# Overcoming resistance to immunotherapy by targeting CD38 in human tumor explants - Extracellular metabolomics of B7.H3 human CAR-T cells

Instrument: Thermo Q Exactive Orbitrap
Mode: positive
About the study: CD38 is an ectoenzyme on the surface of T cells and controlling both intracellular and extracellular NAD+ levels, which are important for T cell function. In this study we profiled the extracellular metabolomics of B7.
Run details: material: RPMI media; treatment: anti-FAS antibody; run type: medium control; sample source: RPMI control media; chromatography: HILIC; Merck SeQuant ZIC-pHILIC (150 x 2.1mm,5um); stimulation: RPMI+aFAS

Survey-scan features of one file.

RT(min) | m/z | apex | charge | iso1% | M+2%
4.59 | 114.071 | 7.4e6 | - | - | -
4.61 | 227.125 | 7.2e7 | 1 | 9 | -
4.61 | 115.063 | 1.1e7 | 1 | 5 | -
4.61 | 230.144 | 4.0e6 | - | - | -
4.63 | 114.066 | 1.0e9 | 1 | 5 | -
4.63 | 117.085 | 3.0e7 | 1 | 5 | 1
4.63 | 136.048 | 4.1e6 | - | - | -
4.69 | 114.061 | 3.9e6 | - | - | -
4.69 | 171.077 | 3.2e6 | - | - | -
4.72 | 120.081 | 2.1e8 | - | - | -
4.72 | 198.088 | 1.4e8 | 1 | 9 | -
4.72 | 138.066 | 6.6e6 | 1 | 10 | -
4.72 | 180.077 | 5.4e6 | - | - | -
4.78 | 229.155 | 5.3e6 | - | - | -
4.78 | 227.085 | 3.4e6 | - | - | -
4.82 | 245.096 | 1.4e7 | 1 | 12 | 7
4.82 | 166.079 | 6.6e6 | - | - | -
4.82 | 166.094 | 5.6e6 | - | - | -
4.82 | 83.060 | 4.8e6 | - | - | -
4.82 | 410.175 | 4.7e6 | 1 | 23 | -
4.84 | 120.076 | 4.4e6 | - | - | -
4.88 | 166.086 | 9.3e8 | 1 | 10 | -
4.88 | 120.081 | 6.4e8 | 1 | 9 | -
4.88 | 353.117 | 3.4e8 | - | - | -
4.88 | 103.054 | 3.1e7 | 1 | 9 | -
4.88 | 149.060 | 9.5e6 | 1 | 10 | -
4.88 | 144.081 | 9.0e6 | - | - | -
4.88 | 355.122 | 7.4e6 | 1 | 8 | -
4.88 | 131.049 | 6.3e6 | 1 | 14 | -
4.88 | 107.049 | 4.4e6 | - | - | -
4.90 | 129.105 | 4.3e7 | - | - | -
4.90 | 118.065 | 1.8e7 | 1 | 10 | 10
4.90 | 355.112 | 1.4e7 | 1 | 18 | -
4.90 | 391.073 | 4.0e6 | - | - | -
4.90 | 167.084 | 3.8e6 | - | - | -
4.90 | 128.101 | 3.2e6 | - | - | -
4.91 | 176.114 | 8.2e7 | - | - | -
4.91 | 160.043 | 1.1e7 | 1 | 8 | 7
4.91 | 166.094 | 6.7e6 | - | - | -
4.91 | 175.110 | 6.7e6 | - | - | -
4.91 | 111.081 | 3.2e6 | - | - | -
4.93 | 354.120 | 5.8e7 | - | - | -
4.93 | 309.127 | 4.2e7 | - | - | -
4.93 | 190.086 | 4.4e6 | - | - | -
4.93 | 120.085 | 4.0e6 | - | - | -
4.97 | 120.077 | 3.3e6 | - | - | -
5.01 | 331.109 | 3.2e6 | - | - | -
5.05 | 141.066 | 4.5e6 | - | - | -
5.07 | 112.051 | 4.2e6 | - | - | -
5.11 | 171.077 | 4.8e6 | - | - | -
5.16 | 276.144 | 4.1e7 | 1 | 13 | -
5.16 | 302.125 | 8.1e6 | 1 | 14 | -
5.16 | 394.188 | 3.2e6 | 1 | 21 | -
5.18 | 294.155 | 1.0e8 | 1 | 13 | 2
5.18 | 158.118 | 2.8e7 | 1 | 9 | -
5.18 | 140.107 | 4.7e6 | 1 | 8 | -
5.18 | 313.092 | 3.5e6 | - | - | -
5.20 | 148.061 | 9.2e6 | 1 | 7 | -
5.20 | 193.088 | 6.6e6 | 1 | 8 | -
5.20 | 215.070 | 4.2e6 | - | - | -
5.22 | 310.148 | 2.0e7 | 1 | 10 | 5
5.22 | 112.051 | 1.9e7 | 1 | 4 | 3
5.22 | 210.115 | 1.1e7 | 1 | 7 | -
5.22 | 141.066 | 1.1e7 | 1 | 5 | -
5.22 | 309.151 | 9.9e6 | - | - | -
5.22 | 314.088 | 7.7e6 | 1 | 7 | 4
5.22 | 146.081 | 7.1e6 | 1 | 8 | -
5.22 | 86.060 | 6.2e6 | 1 | 5 | -
5.22 | 293.121 | 4.1e6 | 1 | 12 | -
5.22 | 255.098 | 3.3e6 | - | - | -
5.26 | 137.046 | 2.5e8 | 1 | 5 | -
5.26 | 159.028 | 1.8e7 | 1 | 6 | -
5.28 | 202.071 | 8.1e6 | 1 | 11 | -
5.28 | 138.043 | 3.4e6 | 1 | 11 | -
5.34 | 114.066 | 1.0e7 | - | - | -
5.36 | 86.097 | 1.8e8 | 1 | 3 | -
5.37 | 173.092 | 4.9e6 | 1 | 9 | -
5.37 | 132.097 | 4.6e6 | - | - | -
5.41 | 132.102 | 9.3e8 | - | - | -
5.41 | 268.141 | 1.6e7 | 1 | 13 | -
5.45 | 132.097 | 7.7e6 | - | - | -
5.47 | 209.092 | 4.6e6 | 1 | 12 | -
5.51 | 132.102 | 1.1e9 | 1 | 0 | -
5.51 | 86.097 | 2.5e8 | - | - | -
5.51 | 133.105 | 8.0e7 | 1 | 6 | -
5.51 | 92.110 | 5.3e6 | - | - | -
5.57 | 139.119 | 3.1e7 | - | - | -
5.57 | 87.100 | 1.4e7 | - | - | -
5.57 | 132.106 | 6.5e6 | - | - | -
5.57 | 173.129 | 4.4e6 | - | - | -
5.57 | 133.099 | 4.1e6 | - | - | -
5.64 | 86.097 | 1.9e8 | - | - | -
5.70 | 118.086 | 4.2e6 | - | - | -
5.72 | 76.076 | 3.6e6 | - | - | -
5.74 | 335.106 | 4.1e6 | 1 | 18 | -
5.76 | 204.123 | 6.5e7 | 1 | 10 | 1
5.78 | 124.087 | 3.9e6 | 1 | 6 | -
5.81 | 130.087 | 5.8e6 | 1 | 9 | -
5.83 | 86.097 | 2.4e8 | 1 | 0 | -
5.93 | 134.106 | 4.7e6 | - | - | -
5.99 | 86.097 | 2.9e8 | 1 | 6 | -
5.99 | 235.165 | 2.5e7 | 1 | 11 | -
5.99 | 132.107 | 7.5e6 | - | - | -
5.99 | 132.098 | 6.7e6 | - | - | -
5.99 | 92.110 | 5.9e6 | - | - | -
6.03 | 118.086 | 7.0e8 | 1 | 6 | -
6.06 | 118.091 | 5.4e6 | 1 | 12 | 23
6.08 | 133.032 | 1.5e7 | - | - | -
6.12 | 118.082 | 4.1e6 | - | - | -
6.16 | 86.097 | 1.6e8 | 1 | 5 | -
6.16 | 119.090 | 2.2e7 | - | - | -
6.18 | 155.054 | 7.5e6 | - | - | -
6.18 | 138.049 | 6.1e6 | - | - | -
6.20 | 174.124 | 1.2e7 | 1 | 7 | -
6.20 | 139.119 | 9.3e6 | - | - | -
6.20 | 133.072 | 4.3e6 | - | - | -
6.22 | 118.065 | 3.7e6 | - | - | -
6.24 | 133.032 | 8.6e7 | - | - | -
6.24 | 87.100 | 3.5e6 | - | - | -
6.26 | 146.060 | 9.0e6 | 1 | 10 | -
6.27 | 118.065 | 5.2e6 | 1 | 8 | -
6.27 | 144.081 | 4.7e6 | - | - | -
6.29 | 205.097 | 1.4e8 | 1 | 13 | 1
6.29 | 156.072 | 3.8e7 | - | - | -
6.29 | 150.052 | 3.2e6 | - | - | -
6.31 | 188.071 | 1.7e8 | 1 | 12 | -
6.31 | 152.054 | 2.0e7 | 1 | 6 | -
6.31 | 159.092 | 5.4e6 | - | - | -
6.33 | 138.049 | 1.2e7 | - | - | -
6.33 | 102.055 | 5.1e6 | 1 | 6 | -
6.37 | 133.032 | 1.1e8 | 1 | 5 | 5
6.39 | 150.059 | 4.3e8 | 1 | 5 | -
6.39 | 156.072 | 4.0e7 | - | - | -
6.39 | 104.053 | 2.8e7 | 1 | 4 | -
6.39 | 83.060 | 4.2e6 | - | - | -
6.41 | 146.060 | 6.9e6 | - | - | -
6.41 | 102.055 | 5.9e6 | 1 | 5 | -
6.47 | 118.123 | 3.8e6 | 1 | 8 | -
6.49 | 102.055 | 4.3e6 | - | - | -
6.50 | 90.091 | 3.2e6 | 1 | 4 | -
6.56 | 170.118 | 5.1e6 | 1 | 10 | -
6.58 | 112.051 | 2.5e7 | 1 | 5 | -
6.58 | 244.093 | 1.4e7 | 1 | 10 | -
6.66 | 212.095 | 2.1e7 | - | - | -
6.68 | 204.135 | 3.0e7 | 1 | 9 | -
6.76 | 104.071 | 1.1e7 | - | - | -
6.76 | 312.111 | 1.0e7 | 1 | 12 | 2
6.77 | 227.087 | 4.4e6 | 1 | 6 | -
6.77 | 294.101 | 3.2e6 | 1 | 12 | 4
6.79 | 148.097 | 1.2e7 | - | - | -
6.87 | 104.071 | 2.9e7 | 1 | 6 | -
6.91 | 148.097 | 1.8e7 | 1 | 7 | 1
6.91 | 194.103 | 1.4e7 | 1 | 8 | -
6.91 | 170.093 | 6.7e6 | - | - | -
6.91 | 176.092 | 5.5e6 | 1 | 8 | -
6.95 | 130.086 | 1.3e7 | 1 | 8 | 2
6.97 | 335.106 | 9.6e6 | 1 | 15 | 4
6.99 | 170.093 | 4.5e7 | - | - | -
6.99 | 165.051 | 3.8e6 | 1 | 5 | 14
7.03 | 72.081 | 1.7e7 | - | - | -
7.05 | 280.139 | 4.0e7 | 1 | 13 | 2
7.05 | 262.129 | 2.1e7 | 1 | 12 | 2
7.07 | 72.081 | 2.4e7 | - | - | -
7.07 | 119.090 | 8.5e6 | - | - | -
7.10 | 88.076 | 5.2e6 | 1 | 5 | -
7.10 | 119.016 | 3.2e6 | - | - | -
7.12 | 130.050 | 2.3e7 | 1 | 5 | -
7.12 | 228.098 | 9.0e6 | 1 | 8 | -
7.12 | 116.071 | 7.5e6 | - | - | -
7.12 | 261.145 | 4.5e6 | 1 | 15 | -
7.12 | 230.114 | 3.9e6 | - | - | -
7.14 | 124.087 | 2.7e7 | 1 | 7 | -
7.14 | 139.050 | 7.0e6 | 1 | 7 | -
7.14 | 229.118 | 5.3e6 | 1 | 11 | -
7.14 | 190.108 | 3.8e6 | 1 | 11 | -
7.16 | 170.093 | 2.1e8 | 1 | 7 | -
7.16 | 124.100 | 2.5e7 | - | - | -
7.16 | 118.082 | 4.3e6 | 1 | 4 | -
7.18 | 182.048 | 4.9e6 | 1 | 7 | -
7.18 | 122.084 | 3.4e6 | - | - | -
7.20 | 118.086 | 6.5e8 | 1 | 6 | -
7.20 | 77.091 | 5.7e6 | - | - | -
7.22 | 72.081 | 1.0e8 | 1 | 5 | -
7.22 | 124.100 | 2.5e7 | - | - | -
7.24 | 278.124 | 1.0e8 | 1 | 11 | 2
7.24 | 260.113 | 3.3e7 | 1 | 11 | 2
7.24 | 120.066 | 5.1e6 | - | - | -
7.26 | 117.074 | 4.1e7 | - | - | -
7.30 | 70.065 | 3.0e7 | - | - | -
7.32 | 116.104 | 4.2e6 | - | - | -
7.33 | 116.066 | 1.1e7 | - | - | -
7.33 | 116.074 | 7.6e6 | - | - | -
7.35 | 117.068 | 5.9e6 | 1 | 9 | -
7.37 | 116.071 | 1.5e9 | 1 | 6 | -
7.37 | 70.065 | 3.6e7 | 1 | 6 | -
7.37 | 158.093 | 1.1e7 | 1 | 7 | -
7.39 | 122.085 | 8.0e7 | - | - | -
7.39 | 203.139 | 5.8e6 | 1 | 13 | -
7.41 | 116.067 | 1.3e7 | - | - | -
7.41 | 116.076 | 5.4e6 | - | - | -
7.41 | 116.037 | 3.8e6 | - | - | -
7.43 | 70.065 | 3.4e7 | - | - | -
7.45 | 116.075 | 1.2e7 | - | - | -
7.55 | 189.124 | 4.9e6 | 1 | 10 | -
7.56 | 247.093 | 1.1e7 | 1 | 11 | -
7.58 | 263.076 | 5.7e6 | 1 | 13 | -
7.60 | 122.081 | 2.5e7 | 1 | 5 | 14
7.60 | 104.071 | 4.6e6 | - | - | -
7.62 | 182.081 | 4.3e8 | 1 | 10 | 1
7.62 | 136.076 | 1.2e8 | 1 | 0 | -
7.62 | 165.055 | 1.1e8 | 1 | 11 | 1
7.62 | 123.044 | 4.8e7 | 1 | 8 | 1
7.62 | 119.049 | 2.6e7 | 1 | 9 | -
7.62 | 147.044 | 2.6e7 | 1 | 10 | -
7.62 | 137.079 | 1.1e7 | 1 | 4 | -
7.62 | 145.100 | 7.9e6 | - | - | -
7.62 | 118.065 | 7.6e6 | 1 | 8 | -
7.62 | 174.085 | 7.5e6 | - | - | -
7.62 | 121.065 | 3.9e6 | - | - | -
7.64 | 170.093 | 1.1e8 | 1 | 7 | -
7.64 | 192.109 | 3.6e7 | - | - | -
7.64 | 229.155 | 1.3e7 | 1 | 12 | -
7.68 | 118.086 | 1.7e7 | - | - | -
7.70 | 146.081 | 3.1e7 | 1 | 7 | -
7.70 | 128.071 | 4.7e6 | 1 | 6 | -
7.72 | 162.113 | 9.1e7 | - | - | -
7.80 | 344.134 | 3.2e7 | 1 | 17 | 3
7.80 | 326.124 | 7.4e6 | 1 | 17 | 4
7.80 | 124.087 | 3.4e6 | - | - | -
7.81 | 148.043 | 9.2e6 | 1 | 5 | 5
7.85 | 162.113 | 4.3e8 | 1 | 8 | 1
7.85 | 118.086 | 1.3e7 | - | - | -
7.85 | 160.134 | 8.9e6 | 1 | 9 | 4
7.87 | 146.118 | 2.8e7 | 1 | 7 | -
7.87 | 114.092 | 3.2e6 | - | - | -
7.93 | 144.102 | 1.9e7 | 1 | 8 | -
7.95 | 134.081 | 3.5e6 | - | - | -
7.99 | 171.113 | 7.6e6 | 1 | 9 | -
7.99 | 234.077 | 5.6e6 | 1 | 7 | -
8.01 | 175.108 | 1.5e8 | 1 | 8 | 1
8.01 | 391.102 | 3.3e7 | 1 | 13 | 3
8.01 | 386.147 | 1.3e7 | 1 | 14 | 3
8.01 | 203.053 | 1.1e7 | 1 | 7 | -
8.01 | 390.106 | 8.2e6 | - | - | -
8.01 | 407.076 | 7.4e6 | 1 | 14 | 6
8.01 | 180.087 | 5.8e6 | 1 | 7 | -
8.01 | 276.144 | 4.0e6 | 1 | 12 | -
8.01 | 385.150 | 3.5e6 | - | - | -
8.05 | 279.101 | 4.2e6 | 1 | 14 | 6
8.08 | 118.086 | 1.1e7 | - | - | -
8.10 | 104.071 | 2.0e7 | 1 | 5 | -
8.10 | 309.127 | 9.7e6 | - | - | -
8.10 | 297.094 | 3.5e6 | 1 | 9 | 9
8.12 | 148.097 | 1.6e7 | 1 | 8 | -
8.12 | 332.095 | 4.3e6 | 1 | 17 | -
8.12 | 130.086 | 4.1e6 | 1 | 7 | -
8.20 | 74.097 | 4.0e6 | 1 | 6 | -
8.20 | 241.130 | 3.4e6 | 1 | 12 | -
8.22 | 328.106 | 1.4e7 | 1 | 11 | 5
8.22 | 249.108 | 6.5e6 | 1 | 10 | -
8.26 | 168.049 | 1.0e7 | - | - | -
8.26 | 202.083 | 8.7e6 | 1 | 9 | -
8.26 | 283.140 | 3.4e6 | 1 | 12 | -
8.28 | 256.082 | 3.7e6 | - | - | -
8.31 | 166.053 | 2.3e8 | 1 | 6 | 5
8.31 | 149.027 | 2.6e7 | 1 | 6 | 4
8.31 | 274.092 | 1.8e7 | 1 | 13 | 2
8.31 | 188.035 | 1.1e7 | 1 | 6 | 4
8.33 | 314.085 | 1.1e7 | 1 | 11 | 2
8.33 | 172.067 | 5.8e6 | - | - | -
8.33 | 291.640 | 3.2e6 | 2 | 28 | -
8.35 | 247.129 | 6.9e6 | 1 | 13 | -
8.41 | 118.086 | 9.9e6 | - | - | -
8.43 | 205.068 | 1.6e7 | 1 | 6 | -
8.43 | 203.067 | 6.7e6 | 1 | 9 | -
8.45 | 168.077 | 2.0e7 | 1 | 8 | 3
8.45 | 214.071 | 1.4e7 | 1 | 10 | -
8.45 | 90.055 | 5.6e6 | 1 | 3 | -
8.47 | 180.087 | 5.6e7 | 1 | 7 | 1
8.49 | 259.093 | 9.0e6 | 1 | 11 | -
8.51 | 174.088 | 3.5e7 | 1 | 7 | -
8.51 | 247.140 | 1.3e7 | 1 | 9 | -
8.51 | 178.071 | 7.0e6 | 1 | 8 | 6
8.51 | 132.066 | 6.2e6 | 1 | 6 | -
8.53 | 229.118 | 1.7e7 | 1 | 11 | 1
8.53 | 114.092 | 3.8e6 | - | - | -
8.54 | 244.082 | 3.5e7 | 1 | 10 | 1
8.54 | 148.097 | 9.8e6 | 1 | 8 | -
8.56 | 194.103 | 9.8e7 | 1 | 8 | 1
8.56 | 212.095 | 8.6e7 | 1 | 7 | 4
8.56 | 176.092 | 5.3e7 | 1 | 7 | 1
8.56 | 134.081 | 5.0e6 | - | - | -
8.56 | 241.130 | 3.6e6 | 1 | 9 | -
8.56 | 239.139 | 3.3e6 | 1 | 16 | -
8.58 | 282.118 | 4.1e7 | 1 | 12 | 2
8.58 | 264.108 | 2.3e7 | - | - | -
8.58 | 342.120 | 7.9e6 | 1 | 12 | -
8.58 | 203.053 | 5.4e6 | - | - | -
8.58 | 205.119 | 4.2e6 | 1 | 10 | -
8.58 | 246.097 | 3.5e6 | 1 | 10 | -
8.60 | 391.102 | 5.0e6 | 1 | 15 | -
8.60 | 187.108 | 3.2e6 | - | - | -
8.62 | 302.071 | 1.0e7 | - | - | -
8.62 | 219.098 | 3.8e6 | 1 | 9 | -
8.64 | 386.147 | 2.0e7 | 1 | 13 | -
8.64 | 385.150 | 4.9e6 | - | - | -
8.70 | 294.118 | 9.8e6 | 1 | 13 | -
8.70 | 276.108 | 3.4e6 | 1 | 13 | -
8.74 | 162.076 | 6.4e6 | - | - | -
8.76 | 156.077 | 9.5e7 | - | - | -
8.77 | 104.107 | 2.4e8 | - | - | -
8.77 | 198.097 | 9.5e6 | 1 | 6 | -
8.77 | 158.118 | 5.8e6 | 1 | 10 | -
8.77 | 200.165 | 4.2e6 | 1 | 12 | -
8.77 | 144.102 | 4.1e6 | 1 | 7 | -
8.77 | 264.054 | 3.8e6 | - | - | -
8.79 | 713.067 | 1.8e7 | - | - | -
8.79 | 715.065 | 1.5e7 | 1 | 8 | 55
8.79 | 130.050 | 1.5e7 | 1 | 5 | -
8.79 | 499.058 | 4.7e6 | - | - | -
8.79 | 444.057 | 4.3e6 | - | - | -
8.79 | 501.055 | 3.7e6 | - | - | -
8.81 | 340.047 | 4.0e6 | - | - | -
8.81 | 719.059 | 3.8e6 | - | - | -
8.81 | 448.051 | 3.6e6 | - | - | -
8.83 | 711.070 | 1.6e7 | 1 | 11 | -
8.83 | 282.064 | 3.2e6 | - | - | -
8.85 | 86.060 | 2.5e7 | - | - | -
8.85 | 90.055 | 1.8e7 | - | - | -
8.85 | 74.060 | 1.5e7 | 1 | 6 | -
8.85 | 118.079 | 1.4e7 | - | - | -
8.85 | 114.055 | 1.2e7 | - | - | -
8.85 | 132.060 | 3.8e6 | - | - | -
8.85 | 132.081 | 3.5e6 | - | - | -
8.87 | 156.077 | 9.4e8 | 1 | 7 | 1
8.87 | 120.066 | 1.8e8 | 1 | 4 | -
8.87 | 102.055 | 3.0e7 | 1 | 5 | -
8.87 | 709.073 | 8.6e6 | - | - | -
8.87 | 338.050 | 6.0e6 | - | - | -
8.87 | 446.054 | 5.2e6 | - | - | -
8.87 | 497.061 | 4.7e6 | - | - | -
8.89 | 104.107 | 1.1e9 | 1 | 0 | -
8.89 | 110.071 | 1.5e8 | 1 | 6 | -
8.89 | 165.088 | 7.3e7 | - | - | -
8.89 | 105.110 | 6.6e7 | 1 | 2 | -
8.89 | 178.059 | 1.1e7 | 1 | 9 | -
8.89 | 125.076 | 9.2e6 | - | - | -
8.89 | 157.074 | 9.1e6 | 1 | 7 | -
8.91 | 132.066 | 9.3e8 | 1 | 6 | 1
8.91 | 258.110 | 1.3e8 | 1 | 9 | 1
8.91 | 133.080 | 3.6e7 | 1 | 2 | -
8.91 | 86.060 | 3.6e7 | 1 | 4 | -
8.91 | 441.163 | 1.8e7 | 1 | 18 | 3
8.91 | 114.055 | 1.7e7 | 1 | 6 | -
8.91 | 118.079 | 1.3e7 | - | - | -
8.91 | 146.081 | 1.2e7 | - | - | -
8.91 | 292.156 | 8.7e6 | 1 | 12 | -
8.91 | 156.084 | 5.7e6 | - | - | -
8.91 | 164.085 | 3.5e6 | - | - | -
8.93 | 132.077 | 8.6e8 | 1 | 0 | -
8.93 | 122.071 | 1.8e7 | 1 | 8 | -
8.93 | 133.074 | 9.5e6 | 1 | 8 | -
8.93 | 104.111 | 7.8e6 | - | - | -
8.93 | 111.055 | 7.7e6 | 1 | 8 | -
8.95 | 202.108 | 3.6e6 | 1 | 17 | -
8.97 | 265.112 | 7.1e7 | 1 | 13 | 4
8.97 | 114.066 | 1.0e7 | 1 | 5 | -
8.97 | 144.048 | 9.4e6 | - | - | -
8.97 | 132.070 | 4.8e6 | - | - | -
8.97 | 104.111 | 3.8e6 | - | - | -
8.98 | 162.076 | 9.7e6 | - | - | -
8.98 | 144.066 | 6.2e6 | - | - | -
9.02 | 129.066 | 8.2e7 | 1 | 6 | -
9.02 | 90.055 | 4.6e7 | - | - | -
9.02 | 86.060 | 2.5e7 | - | - | -
9.02 | 164.092 | 7.0e6 | - | - | -
9.02 | 83.060 | 5.0e6 | - | - | -
9.02 | 94.062 | 4.5e6 | - | - | -
9.02 | 196.097 | 3.5e6 | - | - | -
9.06 | 309.129 | 4.4e7 | 1 | 12 | 2
9.06 | 217.130 | 1.2e7 | 1 | 8 | -
9.06 | 291.119 | 4.6e6 | 1 | 13 | -
9.08 | 176.092 | 4.0e7 | 1 | 8 | -
9.08 | 407.076 | 6.7e6 | 1 | 13 | -
9.08 | 195.106 | 3.5e6 | 1 | 12 | -
9.10 | 180.087 | 7.8e6 | 1 | 8 | -
9.10 | 146.093 | 6.9e6 | - | - | -
9.12 | 297.057 | 4.3e7 | 1 | 9 | 8
9.12 | 391.102 | 3.8e7 | 1 | 13 | 3
9.12 | 386.147 | 2.0e7 | 1 | 14 | 4
9.12 | 203.053 | 1.7e7 | 1 | 6 | 1
9.12 | 390.106 | 9.7e6 | - | - | -
9.12 | 105.111 | 4.6e6 | - | - | -
9.14 | 307.026 | 5.1e6 | 1 | 8 | -
9.14 | 148.061 | 3.2e6 | - | - | -
9.16 | 385.150 | 5.1e6 | - | - | -
9.16 | 144.048 | 3.4e6 | - | - | -
9.18 | 101.071 | 7.1e6 | - | - | -
9.21 | 229.118 | 4.0e7 | 1 | 10 | -
9.21 | 146.093 | 3.5e7 | 1 | 5 | -
